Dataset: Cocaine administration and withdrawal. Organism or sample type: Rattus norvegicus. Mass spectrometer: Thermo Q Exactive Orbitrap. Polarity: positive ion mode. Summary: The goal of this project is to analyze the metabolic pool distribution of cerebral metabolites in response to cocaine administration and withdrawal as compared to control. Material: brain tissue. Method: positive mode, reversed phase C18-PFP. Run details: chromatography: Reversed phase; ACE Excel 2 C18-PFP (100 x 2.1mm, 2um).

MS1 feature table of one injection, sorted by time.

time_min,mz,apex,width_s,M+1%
3.44,932.9,4.1e4,2,-
3.44,975.4,3.7e4,4,-
3.44,269.2,3.2e4,2,-
3.44,176.1,3.0e4,16,-
3.44,328.2,3.0e4,4,-
3.45,173.1,5.8e4,31,-
3.46,719.5,6.2e4,2,-
3.46,208.2,6.1e4,3,-
3.46,870.2,5.6e4,2,-
3.47,870.7,5.3e4,4,-
3.47,977.9,3.7e4,2,-
3.47,326.5,3.7e4,2,-
3.47,327.3,3.5e4,4,-
3.48,329.5,4.5e4,13,-
3.48,689.6,4.4e4,4,-
3.48,919.1,4.2e4,3,-
3.48,704.4,4.0e4,4,-
3.48,977.0,3.6e4,6,-
3.48,130.2,1.2e5,2,-
3.48,447.0,9.6e4,4,-
3.48,352.2,5.8e4,2,-
3.48,726.5,5.3e4,2,40
3.48,611.1,4.3e4,2,-
3.48,258.1,3.8e4,4,-
3.48,830.1,3.5e4,4,-
3.48,929.1,3.2e4,3,-
3.49,96.0,1.3e5,10,-
3.49,166.2,1.3e5,3,-
3.49,309.9,6.4e4,2,-
3.49,447.9,5.7e4,4,-
3.49,424.2,5.1e4,3,-
3.49,104.2,4.9e4,49,-
3.49,725.6,4.4e4,5,-
3.49,749.0,4.3e4,2,38
3.49,311.1,4.2e4,3,-
3.49,692.1,3.9e4,5,-
3.49,426.3,3.8e4,3,-
3.49,959.9,3.8e4,2,-
3.49,271.2,3.1e4,3,-
3.49,744.1,3.1e4,5,-
3.50,737.7,1.5e5,2,-
3.50,603.8,1.2e5,3,-
3.50,379.6,1.0e5,2,24
3.50,579.1,8.4e4,3,-
3.50,103.2,7.9e4,115,-
3.50,976.4,7.9e4,3,-
3.50,425.2,7.7e4,3,-
3.50,658.5,6.8e4,1,-
3.50,605.9,6.7e4,4,-
3.50,133.2,6.7e4,4,-
3.50,241.0,6.1e4,3,-
3.50,775.9,5.7e4,3,-
3.50,683.7,5.7e4,2,-
3.50,314.3,5.6e4,2,-
3.50,312.0,5.6e4,4,-
3.50,436.9,5.5e4,3,42
3.50,416.1,5.5e4,3,-
3.50,657.6,5.2e4,3,-
3.50,270.1,5.2e4,3,-
3.50,313.0,5.1e4,4,-
3.50,242.0,4.9e4,2,-
3.50,885.0,4.6e4,2,-
3.50,381.6,4.3e4,3,-
3.50,240.1,4.3e4,2,-
3.50,904.0,4.3e4,1,-
3.50,748.0,4.3e4,4,-
3.50,763.8,4.2e4,4,-
3.50,733.6,4.2e4,2,-
3.50,277.2,4.2e4,3,-
3.50,840.4,4.0e4,3,-
3.50,819.5,3.9e4,4,-
3.50,865.6,3.5e4,2,-
3.50,821.0,3.4e4,2,-
3.50,296.0,3.3e4,4,-
3.50,708.5,1.4e5,3,25
3.50,134.3,1.3e5,3,-
3.50,136.2,1.2e5,3,-
3.50,602.8,9.4e4,3,-
3.50,255.2,9.1e4,2,-
3.50,423.2,8.3e4,3,-
3.50,785.4,8.3e4,3,35
3.50,449.9,8.1e4,3,-
3.50,604.9,8.0e4,3,-
3.50,315.0,7.7e4,4,-
3.50,580.0,7.5e4,2,43
3.50,607.8,6.9e4,3,53
3.50,468.4,6.7e4,3,-
3.50,606.8,6.5e4,3,-
3.50,755.3,5.2e4,2,-
3.50,882.8,5.2e4,2,-
3.50,316.0,5.2e4,2,-
3.50,610.7,5.1e4,3,-
3.50,298.0,5.1e4,3,-
3.50,592.1,4.7e4,3,-
3.50,256.2,4.3e4,2,-
3.50,451.1,4.1e4,4,-
3.50,890.0,4.1e4,3,-
3.50,219.1,4.0e4,7,-
3.50,792.0,3.8e4,2,-
3.50,933.6,3.6e4,5,-
3.50,735.3,3.5e4,4,-
3.50,669.3,3.4e4,3,-
3.50,753.5,3.3e4,3,-
3.50,137.2,3.3e4,22,-
3.50,269.2,3.2e4,3,-
3.50,564.1,3.1e4,2,57
3.51,359.7,1.3e5,2,-
3.51,766.6,1.2e5,2,-
3.51,202.1,1.1e5,3,-
3.51,179.2,9.7e4,3,-
3.51,250.1,8.0e4,2,-
3.51,592.9,7.9e4,1,-
3.51,215.1,6.2e4,2,-
3.51,975.6,5.6e4,2,-
3.51,797.1,3.6e4,2,-
3.51,759.6,3.6e4,2,-
3.51,690.3,3.4e4,3,-
3.52,446.0,1.0e5,3,-
3.52,884.2,8.2e4,3,-
3.52,152.2,8.2e4,5,-
3.52,376.4,7.0e4,2,-
3.52,445.1,6.1e4,4,-
3.52,415.2,6.0e4,3,-
3.52,427.2,5.9e4,3,-
3.52,955.5,4.1e4,4,-
3.52,319.3,3.3e4,3,-
3.52,741.7,3.2e4,4,-
3.52,690.8,3.2e4,6,-
3.52,841.0,3.1e4,3,-
3.53,920.9,5.4e4,4,55
3.53,757.9,4.1e4,4,-
3.53,289.2,3.9e4,5,-
3.53,883.6,3.8e4,3,-
3.53,260.1,5.7e4,3,-
3.53,117.2,3.8e4,4,-
3.53,350.2,3.7e4,3,-
3.53,99.1,3.5e4,12,-
3.53,869.8,3.1e4,2,-
3.54,214.0,5.1e4,4,-
3.54,210.0,3.5e4,5,-
3.54,962.9,3.5e4,4,-
3.54,859.9,3.1e4,6,79
3.54,218.0,8.1e4,6,-
3.54,859.4,6.0e4,2,-
3.54,850.9,5.6e4,6,-
3.54,685.9,3.6e4,4,59
3.54,679.4,3.1e4,2,-
3.55,696.3,8.5e4,2,49
3.55,348.7,7.4e4,2,-
3.55,340.2,4.7e4,2,-
3.55,349.4,3.1e4,1,-
3.56,895.6,6.3e4,3,49
3.56,903.4,3.2e4,3,-
3.57,824.4,4.6e4,2,-
3.57,389.3,1.4e5,2,-
3.57,390.3,8.4e4,2,38
3.57,916.4,4.8e4,2,-
3.57,971.0,4.5e4,3,-
3.57,399.3,4.5e4,2,-
3.57,261.2,3.4e4,3,-
3.57,814.8,3.1e4,3,-
3.58,378.1,4.3e4,2,-
3.58,955.0,3.7e4,8,-
3.59,208.1,4.4e4,3,-
3.59,714.0,4.2e4,2,56
3.59,314.2,3.8e4,2,-
3.59,621.2,3.1e4,3,58
3.59,847.9,5.6e4,3,35
3.59,668.8,4.6e4,3,-
3.59,835.7,4.4e4,3,38
3.59,557.6,4.4e4,2,-
3.59,842.7,3.7e4,3,-
3.59,838.1,3.6e4,3,39
3.60,372.3,5.9e4,3,-
3.60,970.1,5.3e4,3,-
3.60,854.3,3.8e4,6,-
3.60,496.4,3.5e4,3,-
3.61,204.2,1.2e5,2,-
3.61,306.2,8.6e4,2,31
3.61,852.8,8.3e4,3,-
3.61,370.5,5.2e4,3,-
3.61,344.2,3.6e4,2,-
3.61,304.3,3.8e4,3,-
3.61,760.2,3.2e4,4,37
3.62,370.9,8.5e4,3,-
3.62,740.4,5.8e4,3,-
3.62,998.4,4.4e4,6,-
3.62,693.4,4.1e4,2,-
3.62,804.1,3.2e4,7,-
3.62,898.5,3.1e4,3,-
3.62,870.5,3.1e4,5,-
3.63,690.9,1.2e5,2,22
3.63,920.3,9.1e4,2,-
3.63,832.0,5.8e4,3,42
3.63,688.7,5.7e4,3,-
3.63,960.1,4.6e4,4,-
3.63,922.3,4.1e4,3,-
3.63,438.3,4.0e4,2,-
3.63,841.6,3.6e4,3,-
3.63,927.8,3.4e4,2,-
